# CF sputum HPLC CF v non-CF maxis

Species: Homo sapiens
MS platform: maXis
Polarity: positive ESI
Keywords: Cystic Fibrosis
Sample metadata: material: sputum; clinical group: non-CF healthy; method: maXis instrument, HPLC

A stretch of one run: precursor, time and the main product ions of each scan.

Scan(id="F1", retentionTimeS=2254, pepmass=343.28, msms=[(104.11,7),(125.00,6),(137.14,5),(166.03,5),(175.26,6),(183.81,8),(184.07,100),(184.11,5),(185.07,6),(186.08,5),(236.24,5),(240.23,9),(241.24,5),(264.27,36),(265.27,8),(266.27,5),(299.21,6),(305.94,5),(326.32,6),(341.26,48),(343.22,9),(343.27,5),(343.30,5)])

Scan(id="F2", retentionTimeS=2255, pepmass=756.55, msms=[(146.98,56),(164.99,6),(184.07,100),(185.08,7),(551.50,16),(552.50,5),(573.48,21),(574.49,11),(666.48,7),(697.48,35),(698.48,18),(699.48,5),(725.55,5),(726.56,5),(756.55,41)])

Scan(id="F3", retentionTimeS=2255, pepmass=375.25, msms=[(157.08,6),(171.08,5),(190.07,6),(249.11,17),(250.11,6),(375.25,100)])

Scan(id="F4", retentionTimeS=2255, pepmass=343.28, msms=[(125.00,5),(140.96,5),(184.07,100),(184.21,5),(185.08,5),(186.07,5),(240.23,4),(256.26,7),(264.14,5),(264.27,67),(265.27,7),(266.64,5),(267.29,6),(341.27,25),(343.22,10)])

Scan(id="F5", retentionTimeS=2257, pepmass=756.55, msms=[(146.98,62),(184.07,100),(551.50,15),(552.50,5),(573.48,22),(574.48,8),(666.48,5),(697.47,27),(698.48,15),(725.56,5),(756.55,42)])

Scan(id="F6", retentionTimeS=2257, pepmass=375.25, msms=[(119.99,6),(155.07,5),(156.07,5),(248.09,5),(249.11,12),(250.11,5),(251.11,5),(289.14,4),(375.25,100)])

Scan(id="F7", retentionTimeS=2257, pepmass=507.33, msms=[(110.04,2),(196.97,2),(226.95,2),(231.12,2),(262.89,2),(264.26,2),(287.14,2),(289.14,2),(375.25,3),(381.21,3),(393.30,2),(454.85,3),(507.33,100),(507.61,2)])

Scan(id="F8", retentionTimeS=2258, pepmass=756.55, msms=[(146.98,66),(184.07,100),(441.24,6),(551.50,16),(552.50,7),(573.48,38),(574.49,11),(666.48,6),(697.47,29),(698.48,22),(699.48,5),(756.55,49)])

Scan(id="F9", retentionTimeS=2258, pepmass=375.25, msms=[(127.02,4),(127.04,9),(147.98,5),(156.08,5),(171.07,5),(227.14,5),(248.10,5),(249.11,11),(255.24,4),(305.15,5),(375.25,100)])

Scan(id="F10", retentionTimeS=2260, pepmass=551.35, msms=[(104.11,3),(133.98,3),(158.96,2),(191.91,3),(195.11,2),(211.21,3),(226.94,2),(270.28,8),(271.28,2),(273.12,2),(283.25,2),(298.32,3),(311.29,6),(347.25,2),(482.64,3),(521.11,3),(548.38,2),(548.59,3),(551.35,100),(551.46,2),(551.63,7)])

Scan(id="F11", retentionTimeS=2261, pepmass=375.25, msms=[(123.04,4),(155.07,4),(157.06,4),(171.08,4),(187.07,4),(214.98,4),(248.09,4),(249.11,17),(250.12,4),(250.16,5),(289.15,5),(290.15,4),(304.16,5),(375.25,100)])

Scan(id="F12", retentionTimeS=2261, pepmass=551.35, msms=[(185.08,4),(226.95,2),(244.13,2),(270.28,7),(283.26,2),(288.30,2),(298.31,3),(311.29,5),(312.30,2),(387.29,3),(549.32,2),(551.35,100),(551.46,2),(551.63,12)])

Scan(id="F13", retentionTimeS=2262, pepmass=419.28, msms=[(112.05,1),(127.03,1),(142.06,6),(143.06,1),(155.07,5),(157.05,1),(171.06,3),(184.08,1),(186.10,1),(187.07,1),(191.87,1),(200.10,1),(201.11,1),(230.07,1),(278.00,1),(292.07,1),(293.13,10),(294.14,2),(328.47,1),(333.17,4),(334.18,1),(347.18,2),(361.27,1),(398.09,1),(417.09,1),(419.28,100),(419.35,2),(419.40,1)])

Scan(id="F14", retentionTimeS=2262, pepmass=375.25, msms=[(111.04,10),(203.03,4),(212.21,4),(224.08,5),(248.10,5),(249.11,15),(250.11,3),(268.98,5),(289.14,5),(290.15,5),(305.16,4),(328.35,4),(375.25,100)])

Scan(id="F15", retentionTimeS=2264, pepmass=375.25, msms=[(156.08,6),(157.06,6),(185.09,6),(187.07,7),(203.10,6),(249.11,24),(250.11,7),(283.27,4),(284.26,7),(289.13,6),(318.20,6),(375.25,100)])

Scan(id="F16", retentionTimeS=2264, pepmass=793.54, msms=[(93.47,7),(117.09,7),(138.05,6),(146.98,13),(184.07,64),(186.08,6),(197.08,11),(204.09,6),(226.95,10),(362.93,10),(366.13,8),(368.99,7),(376.24,6),(377.26,7),(430.91,8),(542.50,12),(552.50,7),(566.88,6),(599.06,7),(666.47,29),(667.48,16),(725.55,100),(726.56,63),(727.56,15),(728.58,8),(729.59,6),(756.56,14),(757.58,8)])

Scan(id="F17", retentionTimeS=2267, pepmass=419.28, msms=[(109.10,2),(110.96,2),(111.04,3),(112.05,2),(127.03,2),(142.06,4),(143.07,2),(155.06,4),(187.08,2),(199.09,2),(266.17,2),(270.17,2),(290.82,2),(292.12,2),(293.13,10),(294.14,5),(311.12,2),(322.22,2),(332.55,2),(333.17,2),(334.16,2),(347.18,2),(349.18,2),(419.27,100),(419.45,3)])

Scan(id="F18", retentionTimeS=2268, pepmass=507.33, msms=[(156.07,2),(158.97,3),(186.05,2),(207.10,2),(230.12,3),(404.92,2),(423.22,2),(492.78,2),(507.33,100)])

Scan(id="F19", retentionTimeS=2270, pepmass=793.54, msms=[(104.11,8),(117.09,7),(135.00,7),(146.98,25),(157.84,8),(158.96,9),(184.07,51),(185.08,10),(197.08,7),(204.09,16),(226.95,29),(252.28,9),(362.93,10),(362.97,9),(480.20,7),(520.49,10),(521.21,8),(543.50,10),(575.50,7),(622.45,7),(666.48,32),(667.47,19),(697.49,14),(725.56,100),(726.56,29),(727.55,20),(728.58,13),(735.60,10)])

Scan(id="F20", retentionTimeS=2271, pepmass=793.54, msms=[(146.98,14),(164.00,7),(164.99,13),(184.07,48),(185.07,8),(201.45,9),(204.09,21),(226.95,31),(264.28,8),(336.94,7),(366.13,14),(381.11,7),(430.91,11),(434.90,7),(542.48,12),(543.49,13),(573.49,8),(666.48,39),(667.48,13),(723.55,8),(725.43,8),(725.55,100),(726.55,75),(727.57,16),(731.27,8),(736.54,7),(749.54,8),(756.55,11)])

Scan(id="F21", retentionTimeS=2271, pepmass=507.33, msms=[(111.04,2),(155.07,1),(158.96,2),(183.10,2),(187.09,2),(194.09,2),(199.09,2),(226.95,2),(271.23,3),(381.17,2),(500.32,2),(504.33,1),(505.31,1),(505.36,2),(507.05,2),(507.33,100),(507.43,2)])

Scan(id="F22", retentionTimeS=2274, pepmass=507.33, msms=[(108.95,2),(142.06,2),(156.08,3),(158.96,2),(177.08,5),(187.07,3),(218.09,2),(226.94,5),(243.12,3),(270.27,3),(287.71,3),(301.13,2),(301.21,2),(302.62,2),(353.44,2),(438.78,3),(485.54,2),(496.37,2),(501.26,2),(505.31,4),(505.35,2),(507.05,2),(507.33,100),(507.48,3)])

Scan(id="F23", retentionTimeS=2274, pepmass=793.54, msms=[(96.04,9),(138.05,9),(146.98,22),(158.96,8),(163.15,9),(168.06,9),(184.07,52),(185.08,9),(226.95,32),(362.93,14),(366.13,8),(367.14,9),(416.24,8),(543.49,9),(555.24,10),(573.49,14),(578.52,9),(650.51,9),(666.48,58),(667.49,30),(668.48,17),(699.48,11),(725.55,100),(726.56,62),(727.56,19),(733.51,9),(756.55,14),(757.55,10)])

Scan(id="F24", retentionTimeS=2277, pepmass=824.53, msms=[(146.98,13),(161.42,6),(174.93,6),(184.07,20),(215.65,6),(226.22,7),(226.95,4),(227.95,8),(280.90,6),(315.19,7),(404.91,6),(430.92,10),(551.51,9),(573.46,5),(574.49,6),(697.48,20),(698.48,5),(725.55,20),(726.54,12),(755.81,7),(756.55,100),(757.55,33),(757.71,7),(758.56,12),(759.10,4),(784.57,5),(822.64,6),(824.58,7)])

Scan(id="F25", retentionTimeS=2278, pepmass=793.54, msms=[(121.14,9),(129.10,9),(138.05,10),(146.98,8),(164.01,8),(168.07,9),(184.07,63),(185.08,8),(223.10,8),(226.95,27),(362.93,10),(363.94,8),(365.65,9),(366.14,17),(430.91,14),(498.90,17),(542.48,16),(573.49,11),(599.49,8),(666.48,32),(667.48,32),(697.51,11),(725.55,100),(726.56,57),(727.55,24),(756.54,12),(757.55,14),(764.44,8)])

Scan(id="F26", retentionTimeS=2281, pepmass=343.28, msms=[(93.66,5),(105.11,7),(125.00,4),(183.75,5),(184.07,100),(185.07,8),(198.23,6),(202.08,5),(218.13,6),(240.23,7),(256.26,4),(264.27,31),(265.27,5),(299.19,6),(301.17,5),(341.26,18),(343.22,21)])

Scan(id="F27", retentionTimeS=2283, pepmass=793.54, msms=[(66.24,6),(83.14,6),(125.00,6),(135.11,6),(147.98,6),(153.22,5),(164.00,6),(168.06,6),(184.07,58),(205.10,6),(228.05,6),(430.90,9),(542.49,17),(566.87,5),(573.46,5),(666.48,64),(667.48,12),(668.48,7),(725.56,100),(726.56,49),(727.55,14),(728.56,8),(733.50,5),(756.56,10),(757.53,10),(759.55,8),(783.56,5),(789.54,5)])

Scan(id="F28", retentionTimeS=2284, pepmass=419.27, msms=[(112.05,4),(141.81,4),(142.06,5),(171.07,4),(262.15,4),(273.42,5),(293.14,10),(294.14,5),(299.12,4),(333.17,4),(417.18,5),(419.20,3),(419.28,100)])

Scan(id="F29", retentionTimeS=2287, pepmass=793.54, msms=[(146.98,16),(150.09,10),(164.15,7),(184.07,49),(185.07,9),(204.09,9),(227.95,9),(264.27,7),(345.19,8),(346.20,8),(362.93,12),(383.05,8),(430.91,16),(455.24,8),(498.89,7),(524.14,7),(542.49,22),(543.49,9),(544.50,9),(666.48,30),(667.48,21),(668.48,14),(725.30,8),(725.55,100),(726.55,65),(727.56,24),(756.54,10),(757.57,15)])

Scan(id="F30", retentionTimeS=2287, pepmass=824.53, msms=[(86.31,7),(146.92,8),(146.98,24),(184.07,39),(185.08,5),(226.95,15),(294.94,6),(301.18,8),(305.98,5),(362.92,5),(414.94,7),(430.91,14),(514.86,7),(515.88,7),(573.48,15),(574.50,6),(611.10,9),(667.49,6),(697.47,15),(698.47,12),(725.55,21),(755.60,6),(756.55,100),(756.70,7),(757.55,36),(758.55,24),(782.56,5),(824.56,5)])
